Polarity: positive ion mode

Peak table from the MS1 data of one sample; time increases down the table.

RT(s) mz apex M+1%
475 241.892 1.5e1 -
475 100.016 9.1e0 -
475 231.057 7.1e0 -
476 112.517 6.4e0 -
476 102.134 4.1e0 -
476 531.292 2.5e1 -
477 111.522 1.2e1 -
477 169.988 2.0e1 -
477 158.005 1.8e1 -
477 485.295 8.1e0 -
478 129.956 4.1e0 -
478 111.987 2.3e1 -
478 112.962 1.3e1 -
478 101.507 3.0e0 -
479 547.298 6.1e0 -
479 108.962 2.0e0 -
480 111.518 1.1e1 -
480 112.524 8.5e0 -
480 548.291 5.1e0 -
480 129.952 4.1e0 -
480 184.983 8.1e0 -
480 201.013 5.1e0 -
481 639.251 1.6e1 -
481 139.993 1.5e1 -
481 114.971 1.4e1 -
481 125.976 4.1e0 -
482 102.129 6.1e0 -
483 130.016 7.2e0 -
483 167.978 4.1e0 -
483 623.324 3.0e0 -
484 301.255 2.3e1 -
485 102.010 5.1e0 -
485 111.522 1.6e1 -
485 100.019 4.1e0 -
486 117.933 8.1e0 -
486 117.973 7.3e0 -
486 115.969 1.4e1 -
486 114.974 1.1e1 -
486 143.956 8.1e0 -
486 113.017 5.3e0 -
486 140.999 5.1e0 -
487 101.008 4.1e0 -
488 131.969 7.2e0 -
488 112.960 1.5e1 -
489 201.013 5.1e0 -
490 112.519 9.1e0 -
490 158.002 2.0e1 -
490 171.993 1.4e1 -
491 100.511 2.0e1 -
491 154.996 1.8e1 -
491 149.031 7.1e0 -
492 111.984 2.7e1 -
492 145.933 1.3e1 -
492 112.955 1.0e1 -
492 109.019 3.0e0 -
492 258.886 1.2e1 -
493 391.279 4.1e0 -
494 223.986 4.1e0 -
495 110.525 5.1e0 -
495 154.996 1.8e1 -
495 239.893 2.0e0 -
496 139.992 2.0e1 -
496 199.995 6.1e0 -
497 178.991 4.1e0 -
497 158.005 1.5e1 -
498 111.521 1.1e1 -
498 102.024 8.1e0 -
498 236.932 7.1e0 -
498 274.861 4.1e0 -
498 453.797 3.0e0 -
499 111.987 2.6e1 -
499 115.967 2.2e1 -
501 148.981 3.0e0 -
501 169.985 1.7e1 -
501 156.967 7.1e0 -
501 115.111 3.0e0 -
502 100.508 1.7e1 -
504 101.012 5.1e0 -
505 110.019 2.7e1 -
505 154.999 2.0e1 -
505 111.523 1.3e1 -
506 139.985 2.2e1 -
506 179.987 3.0e0 -
506 328.253 2.0e0 -
507 159.969 1.1e1 -
507 100.013 5.1e0 -
507 125.967 3.0e0 -
507 117.962 9.2e0 -
507 143.047 5.1e0 -
507 275.893 5.1e0 -
508 102.093 6.9e0 -
508 112.961 1.3e1 -
508 391.292 4.1e0 -
508 224.000 3.0e0 -
508 102.012 3.0e0 -
509 466.807 4.1e0 -
509 111.985 2.0e1 -
509 143.963 1.3e1 -
510 145.932 1.6e1 -
510 112.966 1.1e1 -
510 140.997 9.1e0 -
511 130.011 1.0e1 -
512 112.520 8.1e0 -
513 102.016 1.0e1 -
513 110.020 2.5e1 -
513 214.095 5.0e0 -
514 110.517 7.2e0 -
515 156.969 1.4e1 -
515 113.017 9.1e0 -
515 110.521 6.1e0 -
515 131.972 3.0e0 -
516 140.949 5.4e0 -
516 102.128 5.1e0 -
517 112.515 5.4e0 -
517 241.894 1.5e1 -
517 112.958 1.4e1 -
517 187.964 4.8e0 -
518 111.983 2.2e1 -
518 176.972 7.6e0 -
518 129.952 4.6e0 -
518 149.954 7.1e0 -
518 102.011 6.9e0 -
519 156.975 1.7e1 -
520 147.933 4.9e0 -
520 100.511 1.9e1 -
520 117.963 1.0e1 -
521 110.021 1.7e1 -
521 147.939 3.0e0 -
521 126.968 6.1e0 -
522 112.960 1.2e1 -
522 142.970 5.1e0 -
522 171.995 1.6e1 -
523 110.018 2.6e1 -
523 387.193 4.1e0 -
523 125.978 4.1e0 -
524 102.137 4.9e0 -
525 114.969 1.8e1 -
525 254.934 3.0e0 -
526 115.967 2.3e1 -
526 101.509 6.1e0 -
526 195.925 4.1e0 -
526 137.993 4.1e0 -
527 111.988 1.7e1 -
527 182.993 1.4e1 -
527 241.889 1.8e1 -
527 113.017 8.0e0 -
528 159.969 1.4e1 -
528 156.968 1.3e1 -
529 101.003 3.0e0 -
529 112.957 9.1e0 -
529 142.959 5.1e0 -
529 182.189 4.1e0 -
530 140.994 9.1e0 -
530 110.019 3.2e1 -
530 111.521 1.8e1 -
531 115.964 1.4e1 -
531 187.982 3.0e0 -
531 391.796 2.4e0 -
532 112.964 1.4e1 -
534 101.960 2.0e0 -
534 139.992 2.1e1 -
535 117.969 6.3e0 -
536 165.995 6.4e0 -
536 158.000 9.1e0 -
536 112.516 6.1e0 -
537 115.969 1.9e1 -
537 131.976 2.0e0 -
537 100.509 1.9e1 -
537 114.973 1.3e1 -
537 130.008 8.4e0 -
538 154.998 1.6e1 -
538 101.011 4.1e0 -
539 143.963 1.3e1 -
539 100.013 6.1e0 -
539 165.988 5.1e0 -
540 121.069 3.0e1 -
540 486.117 2.0e1 -
540 467.224 1.4e1 -
540 440.105 6.1e0 -
540 124.958 4.1e0 -
540 101.506 3.0e0 -
540 321.916 2.0e0 -
541 466.233 2.7e1 -
541 258.894 1.0e1 -
541 112.520 7.1e0 -
541 474.249 3.5e1 -
541 149.030 9.1e0 -
542 389.189 2.2e1 -
542 158.007 1.4e1 -
542 110.519 6.1e0 -
542 370.175 5.1e0 -
542 221.050 3.0e0 -
543 100.512 1.8e1 -
543 487.099 1.3e1 -
543 169.979 9.5e0 -
543 130.009 9.3e0 -
543 187.962 7.1e0 -
544 111.986 2.5e1 -
544 126.958 6.1e0 -
544 389.363 5.1e0 -
545 490.257 2.0e0 -
546 117.937 1.1e1 -
546 127.964 3.0e0 -
547 466.218 1.5e1 -
547 274.849 3.0e0 -
547 486.097 1.4e1 -
547 140.994 6.1e0 -
548 115.967 1.8e1 -
548 112.517 1.3e1 -
549 100.512 2.6e1 -
549 130.012 9.1e0 -
549 140.954 6.1e0 -
549 171.152 4.1e0 -
549 178.994 3.0e0 -
549 433.254 2.3e1 -
549 790.385 5.1e0 -
550 139.993 1.8e1 -
550 267.125 1.6e1 -
550 184.991 1.5e1 -
550 476.260 3.0e0 -
550 112.966 1.6e1 -
550 124.959 6.4e0 -
551 121.065 2.0e1 -
551 223.994 4.1e0 -
552 489.262 4.1e0 -
552 236.952 5.1e0 -
553 143.961 1.7e1 -
553 201.008 9.1e0 -
553 100.008 5.4e0 -
554 474.259 2.2e1 -
554 117.956 7.1e0 -
554 101.972 2.0e0 -
554 158.006 1.5e1 -
555 101.509 6.1e0 -
556 110.020 3.2e1 -
556 182.981 1.9e1 -
556 100.015 6.2e0 -
556 149.047 4.1e0 -
556 433.241 2.5e1 -
556 154.991 2.3e1 -
556 102.033 6.1e0 -
557 139.989 2.3e1 -
557 111.986 2.0e1 -
557 124.962 4.1e0 -
557 112.521 1.1e1 -
558 156.986 8.1e0 -
558 109.026 3.0e0 -
559 165.987 5.1e0 -
559 131.971 5.1e0 -
559 111.979 2.2e1 -
559 149.957 9.3e0 -
560 130.013 9.1e0 -
560 147.966 6.1e0 -
560 102.039 5.1e0 -
560 140.998 9.0e0 -
560 140.966 5.6e0 -
560 236.942 5.1e0 -
561 139.994 2.1e1 -
561 158.005 1.6e1 -
561 153.994 5.1e0 -
562 111.521 1.5e1 -
562 200.004 6.1e0 -
562 145.936 1.8e1 -
562 241.884 1.6e1 -
562 100.964 3.0e0 -
563 102.089 3.0e0 -
564 172.000 1.2e1 -
564 109.019 5.1e0 -
565 111.986 2.0e1 -
565 143.961 1.0e1 -
566 110.016 2.6e1 -
566 153.013 4.1e0 -
566 112.517 1.1e1 -
567 159.963 9.1e0 -
567 115.968 2.6e1 -
568 110.521 5.1e0 -
568 139.024 2.0e0 -
568 149.025 2.0e0 -
569 169.979 1.8e1 -
569 137.967 4.1e0 -
570 102.089 4.1e0 -
570 100.014 8.1e0 -
571 125.970 6.7e0 -
572 158.003 1.6e1 -
572 101.073 5.1e0 -
572 109.026 3.0e0 -
572 139.988 2.2e1 -
573 100.507 1.8e1 -
573 112.520 1.3e1 -
573 112.954 1.0e1 -
573 101.016 5.1e0 -
573 129.955 3.0e0 -
574 111.103 2.0e0 -
574 143.964 1.2e1 -
575 139.993 2.1e1 -
575 143.043 5.1e0 -
576 101.008 4.1e0 -
577 147.968 6.2e0 -
577 142.958 4.1e0 -
578 101.510 6.1e0 -
580 158.007 1.5e1 -
580 102.014 8.1e0 -
580 112.962 1.7e1 -
581 100.010 1.0e1 -
582 102.125 3.0e0 -
582 101.075 8.1e0 -
582 127.964 3.0e0 -
583 101.507 5.1e0 -
583 102.509 3.0e0 -
583 182.982 1.4e1 -
583 109.520 3.0e0 -
584 182.986 1.9e1 -
585 110.021 3.1e1 -
586 100.959 3.0e0 -
587 101.018 2.0e0 -
587 154.995 1.4e1 -
587 153.982 1.2e1 -
588 110.519 5.1e0 -
588 100.008 4.9e0 -
589 112.517 1.1e1 -
589 100.963 5.1e0 -
589 101.071 5.1e0 -
589 301.906 3.0e0 -
590 163.990 4.1e0 -
591 117.936 8.1e0 -
592 147.974 3.0e0 -
592 139.993 2.5e1 -
592 127.964 5.1e0 -
593 303.885 6.1e0 -
593 111.982 2.2e1 -
594 111.521 2.0e1 -
594 113.017 1.2e1 -
595 149.029 7.1e0 -
595 101.508 5.4e0 -
595 169.987 1.5e1 -
595 156.967 8.1e0 -
595 102.092 5.1e0 -
596 243.898 1.1e1 -
596 258.895 9.4e0 -
596 124.962 7.4e0 -
597 101.073 7.1e0 -
597 109.023 3.9e0 -
598 171.998 1.2e1 -
598 169.978 1.2e1 -
599 102.015 8.1e0 -
599 158.009 1.2e1 -
599 129.958 4.1e0 -
600 241.885 1.5e1 -
600 112.518 1.5e1 -
600 144.982 6.1e0 -
600 117.963 7.1e0 -
600 102.094 4.1e0 -
601 113.020 8.4e0 -
601 143.049 4.1e0 -
601 169.982 1.7e1 -
601 140.967 8.5e0 -
601 112.953 6.1e0 -
602 111.523 2.3e1 -
602 102.130 5.1e0 -
602 139.028 4.1e0 -
602 101.066 5.1e0 -
603 153.982 8.1e0 -
603 100.014 7.1e0 -
604 149.956 8.1e0 -
604 110.517 4.1e0 -
604 245.880 3.0e0 -
604 102.028 6.1e0 -
604 101.507 5.1e0 -
605 223.993 5.1e0 -
605 184.987 1.7e1 -
606 143.966 1.7e1 -
606 102.038 4.1e0 -
606 165.985 5.1e0 -
606 102.089 5.1e0 -
607 115.970 1.6e1 -
607 108.018 2.0e0 -
607 346.298 1.7e1 -
607 101.076 8.1e0 -
607 101.012 5.1e0 -
607 127.969 4.1e0 -
608 360.314 1.5e1 -
608 158.003 1.2e1 -
608 143.040 4.1e0 -
608 110.514 4.1e0 -
608 111.118 4.1e0 -
608 191.185 6.1e0 -
609 115.967 2.1e1 -
609 695.430 1.0e1 -
609 112.959 9.1e0 -
610 146.973 3.0e0 -
611 171.995 1.0e1 -
611 135.110 6.2e0 -
611 369.157 4.1e0 -
611 728.289 2.0e0 -
611 114.020 5.6e0 -
611 406.170 4.1e0 -
612 243.210 4.1e0 -
612 101.015 4.1e0 -
612 199.172 3.0e0 -
612 354.278 1.5e1 -
